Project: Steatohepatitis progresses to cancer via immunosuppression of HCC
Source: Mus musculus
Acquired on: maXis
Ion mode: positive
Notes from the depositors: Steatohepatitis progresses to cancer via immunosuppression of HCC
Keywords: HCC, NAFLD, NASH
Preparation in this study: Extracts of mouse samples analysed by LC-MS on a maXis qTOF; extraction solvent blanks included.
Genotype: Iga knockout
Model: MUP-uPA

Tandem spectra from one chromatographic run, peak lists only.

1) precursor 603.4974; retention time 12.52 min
ion 143.0831: 16
ion 149.1286: 17
ion 175.1479: 31
ion 221.1950: 16
ion 279.2336: 74
ion 280.2368: 19
ion 307.2614: 44
ion 489.4022: 22
ion 585.4884: 64
ion 586.4888: 21
ion 587.5004: 76
ion 600.4854: 36
ion 601.4782: 100
ion 603.5034: 80

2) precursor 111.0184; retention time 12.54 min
ion 78.9997: 13
ion 88.0009: 48
ion 97.0067: 100
ion 97.0513: 11
ion 97.0795: 4
ion 98.0066: 9
ion 99.0042: 7
ion 100.0110: 17
ion 101.0035: 9
ion 106.0130: 19
ion 109.0168: 19

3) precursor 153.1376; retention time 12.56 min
ion 110.0695: 6
ion 111.0723: 5
ion 111.0909: 9
ion 124.0833: 6
ion 144.9696: 4
ion 153.1372: 100

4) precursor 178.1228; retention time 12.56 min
ion 82.0623: 10
ion 119.0454: 15
ion 119.9662: 5
ion 136.0584: 8
ion 151.0883: 10
ion 178.1243: 100

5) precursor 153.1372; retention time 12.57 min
ion 110.0692: 4
ion 153.1379: 100

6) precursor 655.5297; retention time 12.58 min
ion 114.0674: 3
ion 175.1522: 4
ion 229.1517: 4
ion 263.2344: 5
ion 275.1650: 4
ion 346.2476: 4
ion 355.2671: 4
ion 371.2649: 5
ion 635.5319: 5
ion 637.5406: 4
ion 652.5082: 9
ion 652.5546: 4
ion 653.5112: 30
ion 655.5275: 100

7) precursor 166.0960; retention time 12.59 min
ion 83.0572: 18
ion 115.9613: 9
ion 120.0821: 23
ion 124.0631: 11
ion 124.0834: 50
ion 125.0775: 5
ion 125.1078: 9
ion 130.0660: 7
ion 147.0924: 6
ion 148.0843: 11
ion 149.0898: 10
ion 152.0394: 5
ion 166.0971: 100

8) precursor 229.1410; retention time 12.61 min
ion 102.0865: 9
ion 117.9571: 8
ion 118.9632: 7
ion 125.0677: 8
ion 131.0563: 8
ion 145.9535: 6
ion 149.0705: 12
ion 163.9611: 10
ion 181.9677: 13
ion 229.1386: 100

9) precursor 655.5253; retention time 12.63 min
ion 97.0788: 3
ion 120.1100: 3
ion 233.0885: 3
ion 263.2355: 4
ion 337.1714: 4
ion 467.3800: 3
ion 617.5479: 3
ion 618.5955: 3
ion 635.5099: 4
ion 651.5627: 3
ion 652.4991: 17
ion 653.5073: 16
ion 653.5582: 5
ion 655.5274: 100

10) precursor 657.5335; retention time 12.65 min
ion 147.1154: 3
ion 227.1883: 3
ion 279.2336: 3
ion 345.2299: 3
ion 355.2675: 6
ion 359.3009: 3
ion 417.3657: 3
ion 452.3531: 5
ion 637.4955: 3
ion 654.4518: 6
ion 654.5157: 11
ion 655.5284: 100
ion 655.8470: 3
ion 657.5376: 84

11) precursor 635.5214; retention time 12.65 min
ion 83.0860: 37
ion 131.0902: 24
ion 171.1362: 20
ion 175.1131: 20
ion 279.2313: 28
ion 328.2465: 27
ion 525.4639: 100
ion 526.4688: 22
ion 543.4710: 54
ion 544.4760: 25
ion 632.5012: 37
ion 633.4401: 23
ion 633.5086: 24
ion 633.5384: 34

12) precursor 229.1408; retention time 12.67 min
ion 111.0799: 10
ion 129.9715: 8
ion 134.9595: 6
ion 141.9830: 8
ion 142.9915: 9
ion 145.9550: 17
ion 148.8410: 16
ion 163.9647: 11
ion 177.0817: 8
ion 186.0912: 8
ion 188.9855: 6
ion 189.1126: 10
ion 211.1306: 9
ion 229.1421: 100

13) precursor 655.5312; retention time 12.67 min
ion 161.1310: 3
ion 319.2181: 3
ion 346.2530: 5
ion 347.2587: 4
ion 589.5010: 3
ion 635.4906: 4
ion 650.5621: 3
ion 651.4896: 3
ion 652.4589: 3
ion 652.5098: 6
ion 653.4752: 9
ion 653.5105: 25
ion 653.5630: 5
ion 655.5309: 100

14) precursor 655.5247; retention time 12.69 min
ion 134.0284: 3
ion 191.1504: 3
ion 195.1333: 4
ion 261.2231: 3
ion 348.2415: 3
ion 378.2719: 3
ion 571.5143: 3
ion 635.4968: 7
ion 651.5080: 3
ion 652.5020: 16
ion 652.6479: 3
ion 653.4213: 3
ion 653.5072: 29
ion 655.5262: 100

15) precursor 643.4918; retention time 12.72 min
ion 95.0842: 5
ion 254.9589: 7
ion 279.2321: 8
ion 282.2443: 5
ion 341.2299: 5
ion 626.5837: 6
ion 640.4550: 15
ion 640.5381: 13
ion 640.6141: 12
ion 641.4155: 5
ion 641.4766: 58
ion 641.5380: 14
ion 641.6006: 10
ion 643.4916: 100

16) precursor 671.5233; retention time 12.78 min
ion 233.1841: 3
ion 263.1579: 4
ion 273.2023: 3
ion 307.1868: 3
ion 308.1964: 3
ion 319.2230: 6
ion 348.2678: 3
ion 364.2582: 5
ion 667.4970: 3
ion 668.4922: 13
ion 669.4163: 6
ion 669.5053: 56
ion 669.5601: 5
ion 671.5212: 100

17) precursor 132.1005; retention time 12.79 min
ion 86.0936: 100
ion 87.1005: 3
ion 87.9902: 2
ion 93.9555: 2
ion 97.0081: 3
ion 108.9413: 2
ion 111.0170: 8
ion 117.9580: 3
ion 121.0196: 3
ion 121.9485: 3
ion 121.9683: 3
ion 132.1003: 66

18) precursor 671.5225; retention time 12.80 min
ion 149.1332: 3
ion 263.1599: 4
ion 264.1564: 3
ion 275.1686: 4
ion 289.1756: 3
ion 364.2583: 4
ion 626.4706: 3
ion 668.4685: 7
ion 668.5672: 6
ion 668.6325: 3
ion 669.3789: 3
ion 669.5073: 52
ion 669.9686: 3
ion 671.5198: 100

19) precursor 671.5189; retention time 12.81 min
ion 207.1388: 3
ion 263.1566: 4
ion 303.2255: 3
ion 346.2536: 3
ion 347.2554: 5
ion 364.2580: 2
ion 365.2664: 2
ion 502.6588: 3
ion 635.5093: 3
ion 668.4550: 3
ion 668.4951: 5
ion 669.4155: 6
ion 669.5058: 39
ion 671.5210: 100

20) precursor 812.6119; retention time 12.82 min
ion 86.0956: 4
ion 184.0722: 100
ion 185.0755: 8
ion 264.2638: 3
ion 351.2605: 2
ion 627.5135: 6
ion 641.5088: 3
ion 752.5259: 2
ion 757.5187: 4
ion 808.5876: 4
ion 809.5795: 5
ion 810.6012: 28
ion 810.7152: 2
ion 812.6159: 14

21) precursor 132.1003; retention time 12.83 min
ion 86.0945: 100
ion 87.0926: 4
ion 88.0019: 4
ion 98.0064: 3
ion 121.9651: 3
ion 122.9621: 3
ion 123.9650: 5
ion 132.1004: 94

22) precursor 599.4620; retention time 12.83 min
ion 81.0669: 6
ion 137.1336: 6
ion 189.1248: 6
ion 233.1551: 5
ion 266.2772: 6
ion 279.2263: 5
ion 307.9576: 5
ion 417.3732: 12
ion 503.4003: 7
ion 585.4905: 13
ion 597.2656: 6
ion 597.4520: 81
ion 597.5361: 6
ion 599.4669: 100

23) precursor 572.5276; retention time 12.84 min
ion 264.2678: 15
ion 265.2490: 7
ion 282.2798: 37
ion 283.2832: 10
ion 300.2904: 19
ion 301.2988: 6
ion 536.5106: 7
ion 537.5102: 6
ion 554.5194: 52
ion 555.5155: 16
ion 569.4191: 16
ion 570.4257: 9
ion 570.7188: 6
ion 572.5269: 100

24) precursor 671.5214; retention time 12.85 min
ion 194.1263: 2
ion 207.1335: 3
ion 208.1418: 2
ion 263.1674: 6
ion 276.1667: 2
ion 345.2351: 2
ion 347.2633: 6
ion 348.2561: 2
ion 364.2597: 4
ion 668.5020: 2
ion 668.5245: 2
ion 668.6142: 3
ion 669.5067: 35
ion 671.5230: 100

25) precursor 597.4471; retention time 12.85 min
ion 111.1178: 7
ion 219.1314: 8
ion 261.2255: 8
ion 290.1932: 7
ion 300.2930: 8
ion 314.2783: 7
ion 318.2192: 8
ion 360.2924: 8
ion 512.2825: 7
ion 594.5122: 23
ion 595.3625: 9
ion 595.4484: 7
ion 595.4990: 17
ion 597.4515: 100

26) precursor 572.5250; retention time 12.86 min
ion 164.9222: 6
ion 252.2677: 12
ion 264.2707: 15
ion 282.2796: 42
ion 283.2820: 9
ion 300.2887: 12
ion 537.5206: 12
ion 554.5096: 23
ion 555.5190: 11
ion 556.5245: 6
ion 569.4243: 24
ion 569.4915: 11
ion 570.4208: 12
ion 572.5273: 100

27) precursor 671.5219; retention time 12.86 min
ion 147.1238: 2
ion 207.1377: 4
ion 263.1613: 7
ion 307.1869: 2
ion 345.2443: 2
ion 362.2330: 3
ion 364.2608: 4
ion 365.2652: 2
ion 668.4944: 9
ion 668.6284: 2
ion 669.4214: 5
ion 669.5082: 42
ion 669.9749: 2
ion 671.5220: 100

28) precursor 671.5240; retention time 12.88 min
ion 191.1083: 2
ion 243.2036: 1
ion 263.1612: 7
ion 282.2854: 1
ion 287.2354: 2
ion 307.1860: 4
ion 309.1799: 1
ion 602.5158: 2
ion 668.5006: 5
ion 668.6641: 1
ion 669.3600: 2
ion 669.4032: 3
ion 669.5042: 30
ion 671.5239: 100

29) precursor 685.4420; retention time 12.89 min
ion 149.0961: 7
ion 175.1326: 13
ion 265.1407: 4
ion 313.2188: 5
ion 424.4242: 5
ion 566.1811: 5
ion 573.5217: 5
ion 615.5081: 5
ion 682.5142: 11
ion 682.5512: 8
ion 683.3981: 5
ion 683.4834: 13
ion 683.5375: 20
ion 685.4387: 100

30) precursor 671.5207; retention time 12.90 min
ion 143.0707: 2
ion 263.1594: 3
ion 277.2162: 2
ion 289.1780: 3
ion 347.2530: 3
ion 348.2531: 2
ion 363.2504: 3
ion 364.2610: 3
ion 652.6017: 2
ion 668.5009: 7
ion 669.4144: 5
ion 669.5082: 43
ion 669.9757: 2
ion 671.5224: 100

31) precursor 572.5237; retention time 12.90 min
ion 254.2874: 7
ion 262.1514: 10
ion 264.2678: 8
ion 265.2503: 12
ion 282.2804: 27
ion 300.2877: 13
ion 301.2949: 7
ion 318.3038: 9
ion 536.4965: 11
ion 554.5142: 35
ion 569.4158: 25
ion 569.4753: 17
ion 570.4177: 11
ion 572.5274: 100

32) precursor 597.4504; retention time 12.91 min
ion 189.1209: 5
ion 191.1080: 8
ion 192.1113: 4
ion 233.1247: 4
ion 251.2083: 5
ion 290.1882: 7
ion 308.2619: 5
ion 313.2813: 4
ion 594.3921: 4
ion 594.5139: 7
ion 595.0424: 5
ion 595.4271: 15
ion 595.5037: 24
ion 597.4500: 100

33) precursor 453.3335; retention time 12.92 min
ion 97.0952: 5
ion 116.9695: 4
ion 187.0327: 39
ion 188.0385: 7
ion 205.0565: 6
ion 253.1844: 2
ion 290.2783: 3
ion 359.3664: 3
ion 380.4044: 7
ion 408.2184: 3
ion 450.2909: 7
ion 451.2477: 3
ion 451.4090: 8
ion 453.3337: 100

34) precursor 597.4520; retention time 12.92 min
ion 114.1333: 4
ion 142.9371: 4
ion 144.8519: 4
ion 149.0930: 4
ion 153.1024: 6
ion 174.0703: 4
ion 189.1526: 4
ion 191.1092: 4
ion 459.1942: 5
ion 564.5024: 6
ion 594.4924: 8
ion 595.4344: 16
ion 595.5001: 20
ion 597.4475: 100

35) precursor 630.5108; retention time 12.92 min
ion 609.4933: 2
ion 610.4876: 4
ion 611.5062: 5
ion 627.4952: 100
ion 628.4989: 47
ion 630.5186: 18

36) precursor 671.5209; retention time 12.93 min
ion 95.0810: 3
ion 175.1580: 2
ion 194.1235: 2
ion 263.1615: 8
ion 275.1664: 3
ion 277.2129: 3
ion 347.2576: 3
ion 364.2541: 3
ion 668.4919: 7
ion 668.5562: 2
ion 668.6256: 3
ion 669.4074: 6
ion 669.5016: 27
ion 671.5231: 100

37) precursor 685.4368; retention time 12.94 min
ion 108.0772: 2
ion 123.0904: 2
ion 161.1342: 3
ion 227.1317: 2
ion 544.3362: 2
ion 615.5026: 2
ion 629.4985: 2
ion 647.4543: 2
ion 666.6077: 3
ion 669.5168: 2
ion 681.5107: 3
ion 682.5193: 7
ion 683.5157: 12
ion 685.4358: 100

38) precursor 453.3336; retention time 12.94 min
ion 161.1305: 3
ion 165.1156: 3
ion 187.0365: 59
ion 188.0396: 8
ion 199.0631: 7
ion 205.0460: 3
ion 225.1279: 4
ion 321.1930: 4
ion 423.2110: 5
ion 450.4080: 5
ion 451.1980: 3
ion 451.3324: 3
ion 453.3329: 100

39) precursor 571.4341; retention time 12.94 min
ion 95.0819: 5
ion 166.9278: 5
ion 191.1066: 5
ion 204.1463: 4
ion 252.2690: 8
ion 264.2646: 3
ion 318.2178: 4
ion 398.2917: 4
ion 550.5722: 5
ion 568.4698: 8
ion 569.3102: 5
ion 569.4123: 7
ion 569.4922: 12
ion 571.4329: 100

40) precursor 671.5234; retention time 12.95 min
ion 223.1311: 1
ion 263.1607: 3
ion 276.1628: 1
ion 346.2444: 1
ion 364.2592: 3
ion 400.2435: 1
ion 602.5042: 2
ion 631.4657: 1
ion 664.9569: 2
ion 668.4979: 4
ion 669.3267: 2
ion 669.4217: 3
ion 669.5044: 30
ion 671.5245: 100

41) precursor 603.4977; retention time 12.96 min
ion 107.0836: 30
ion 135.1141: 20
ion 179.1770: 17
ion 279.2390: 18
ion 417.3720: 15
ion 571.5031: 15
ion 585.4841: 17
ion 587.5042: 15
ion 588.4990: 16
ion 589.5231: 20
ion 600.4606: 43
ion 601.4872: 87
ion 601.5168: 67
ion 603.5016: 100

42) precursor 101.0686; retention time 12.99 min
ion 100.0747: 8
ion 100.4120: 3
ion 100.5127: 5
ion 101.0689: 100

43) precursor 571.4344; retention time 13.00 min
ion 83.0831: 7
ion 89.0867: 4
ion 261.2269: 4
ion 290.1999: 4
ion 525.4667: 4
ion 527.4838: 5
ion 550.5598: 8
ion 559.1154: 4
ion 568.4814: 5
ion 568.5541: 8
ion 569.3589: 4
ion 569.4359: 11
ion 569.4918: 5
ion 571.4363: 100

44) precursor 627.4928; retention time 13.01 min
ion 318.2115: 2
ion 355.2341: 2
ion 371.0951: 2
ion 486.8836: 2
ion 585.4778: 2
ion 609.4739: 3
ion 611.4839: 2
ion 611.5105: 3
ion 612.5015: 2
ion 624.4557: 2
ion 624.5062: 2
ion 625.4119: 2
ion 625.4802: 70
ion 627.4948: 100

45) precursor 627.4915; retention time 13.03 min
ion 79.0544: 3
ion 244.1615: 3
ion 317.2180: 3
ion 346.2464: 6
ion 367.2578: 3
ion 406.3143: 3
ion 571.5067: 3
ion 609.4883: 4
ion 610.5441: 3
ion 611.5038: 7
ion 623.4615: 3
ion 625.3869: 3
ion 625.4802: 91
ion 627.4930: 100

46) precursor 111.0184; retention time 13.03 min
ion 88.0039: 27
ion 88.9983: 29
ion 97.0083: 73
ion 98.0031: 21
ion 100.0097: 100
ion 106.0158: 32
ion 109.0184: 32

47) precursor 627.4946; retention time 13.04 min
ion 81.0693: 2
ion 101.0029: 2
ion 245.2233: 2
ion 347.2524: 2
ion 438.2907: 3
ion 609.4921: 6
ion 611.4993: 7
ion 613.5212: 2
ion 623.8625: 2
ion 624.4633: 3
ion 625.3914: 5
ion 625.4794: 58
ion 625.5532: 3
ion 627.4972: 100

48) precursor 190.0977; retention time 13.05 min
ion 121.9685: 11
ion 126.0728: 7
ion 147.9533: 12
ion 149.9322: 4
ion 162.0942: 6
ion 167.0552: 9
ion 168.0912: 16
ion 190.0964: 100

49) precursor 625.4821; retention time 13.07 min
ion 318.2190: 9
ion 344.2368: 5
ion 359.0403: 4
ion 569.5049: 5
ion 587.4946: 5
ion 609.4083: 5
ion 609.4869: 5
ion 611.5079: 6
ion 622.0389: 7
ion 622.4194: 5
ion 623.3850: 5
ion 623.4661: 11
ion 623.5356: 4
ion 625.4834: 100

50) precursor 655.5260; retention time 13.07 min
ion 102.1263: 4
ion 178.1394: 5
ion 189.0040: 7
ion 236.1291: 5
ion 573.5201: 5
ion 634.4708: 5
ion 635.4980: 6
ion 637.5303: 5
ion 651.5026: 7
ion 652.5024: 38
ion 652.5618: 6
ion 653.4572: 15
ion 653.5112: 87
ion 655.5278: 100

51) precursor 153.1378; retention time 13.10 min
ion 111.0399: 4
ion 135.9221: 6
ion 153.1362: 100

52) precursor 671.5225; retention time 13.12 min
ion 95.0840: 3
ion 261.1491: 3
ion 263.1576: 4
ion 291.1614: 4
ion 304.1542: 3
ion 347.2707: 4
ion 361.2390: 4
ion 364.2685: 6
ion 464.2836: 3
ion 541.4260: 3
ion 668.4908: 13
ion 669.4161: 3
ion 669.5089: 51
ion 671.5236: 100

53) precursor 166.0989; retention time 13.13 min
ion 81.0396: 7
ion 99.0969: 7
ion 120.0661: 7
ion 124.0840: 19
ion 125.0818: 14
ion 150.0657: 8
ion 166.0952: 100

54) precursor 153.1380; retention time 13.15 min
ion 124.0391: 10
ion 126.0712: 5
ion 133.9261: 4
ion 153.1372: 100

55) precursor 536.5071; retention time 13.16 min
ion 236.2335: 14
ion 250.2505: 25
ion 262.2516: 100
ion 263.2569: 23
ion 264.2734: 23
ion 265.2563: 6
ion 280.2618: 14
ion 282.2842: 11
ion 349.2808: 6
ion 499.4521: 8
ion 500.5000: 6
ion 518.4918: 98
ion 519.4958: 42
ion 534.3704: 6

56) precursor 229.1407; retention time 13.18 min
ion 90.9760: 5
ion 119.9732: 11
ion 128.9598: 5
ion 142.9868: 6
ion 163.9643: 31
ion 174.1107: 5
ion 190.1179: 7
ion 204.9905: 7
ion 211.1264: 5
ion 229.1399: 100

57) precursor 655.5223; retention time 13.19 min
ion 106.0502: 8
ion 233.2263: 6
ion 247.1716: 5
ion 251.2360: 7
ion 280.2668: 5
ion 308.2610: 10
ion 346.2496: 5
ion 395.2902: 9
ion 636.5276: 5
ion 637.5065: 7
ion 652.5080: 27
ion 653.4297: 9
ion 653.5108: 96
ion 655.5251: 100

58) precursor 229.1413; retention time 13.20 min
ion 129.9692: 10
ion 130.0868: 12
ion 137.0824: 13
ion 153.0475: 8
ion 163.9647: 22
ion 188.0081: 9
ion 190.0969: 13
ion 215.1157: 10
ion 229.1435: 100

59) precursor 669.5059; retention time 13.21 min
ion 131.0827: 6
ion 136.0822: 5
ion 203.1035: 14
ion 207.2236: 6
ion 263.1623: 9
ion 263.2335: 9
ion 277.1790: 5
ion 360.2364: 5
ion 547.5345: 6
ion 666.5451: 13
ion 667.4325: 8
ion 667.4934: 57
ion 667.5418: 19
ion 669.5107: 100

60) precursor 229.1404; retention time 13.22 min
ion 96.9389: 6
ion 119.9555: 5
ion 130.0822: 7
ion 145.9527: 4
ion 149.0708: 5
ion 151.1112: 8
ion 152.1254: 6
ion 163.9606: 11
ion 186.9883: 4
ion 189.1141: 7
ion 206.0166: 8
ion 229.1423: 100
